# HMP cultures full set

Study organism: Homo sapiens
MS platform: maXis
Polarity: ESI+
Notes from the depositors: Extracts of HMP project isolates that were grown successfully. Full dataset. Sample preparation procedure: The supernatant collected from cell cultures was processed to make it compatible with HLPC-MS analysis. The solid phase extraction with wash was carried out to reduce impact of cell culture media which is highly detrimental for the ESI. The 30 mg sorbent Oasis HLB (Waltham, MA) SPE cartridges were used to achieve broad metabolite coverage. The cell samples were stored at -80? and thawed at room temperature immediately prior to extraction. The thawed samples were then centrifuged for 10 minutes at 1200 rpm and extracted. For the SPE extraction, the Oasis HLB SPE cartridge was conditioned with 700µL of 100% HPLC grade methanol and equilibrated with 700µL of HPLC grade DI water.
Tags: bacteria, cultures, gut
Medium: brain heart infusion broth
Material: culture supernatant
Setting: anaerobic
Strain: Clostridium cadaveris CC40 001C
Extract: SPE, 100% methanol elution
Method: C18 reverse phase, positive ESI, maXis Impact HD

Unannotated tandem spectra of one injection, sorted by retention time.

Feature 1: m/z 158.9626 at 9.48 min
(90.9630 1.00), (90.9741 0.91)

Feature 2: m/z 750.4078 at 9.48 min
(709.3819 1.00), (711.3821 0.65), (710.3865 0.49), (712.3798 0.20), (693.3491 0.19), (147.1150 0.12), (694.3475 0.11), (219.0904 0.10), (693.3910 0.09), (695.3519 0.09)

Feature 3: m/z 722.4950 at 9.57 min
(685.4354 1.00), (663.4525 0.48), (686.4407 0.32), (495.2647 0.22), (664.4567 0.18), (439.2038 0.16), (607.3924 0.13), (327.0768 0.12), (551.3260 0.10), (383.1390 0.09)

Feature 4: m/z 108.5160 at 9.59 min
(90.9756 1.00)

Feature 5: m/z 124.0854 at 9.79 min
(124.0857 1.00), (83.0595 0.05), (107.0593 0.02), (81.0642 0.01)

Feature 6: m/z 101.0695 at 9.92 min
(101.0699 1.00)

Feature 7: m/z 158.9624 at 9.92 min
(90.9749 1.00), (90.9554 0.13), (85.0367 0.12), (102.0914 0.12), (99.0548 0.10), (146.0501 0.10), (148.9623 0.07), (135.9818 0.06), (158.9611 0.06), (144.0754 0.05)

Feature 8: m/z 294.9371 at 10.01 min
(90.9751 1.00), (158.9624 0.67), (226.9498 0.33), (235.2458 0.12), (282.2792 0.08), (83.0840 0.07), (114.1297 0.07), (229.1335 0.07), (140.1510 0.06), (160.9747 0.06)
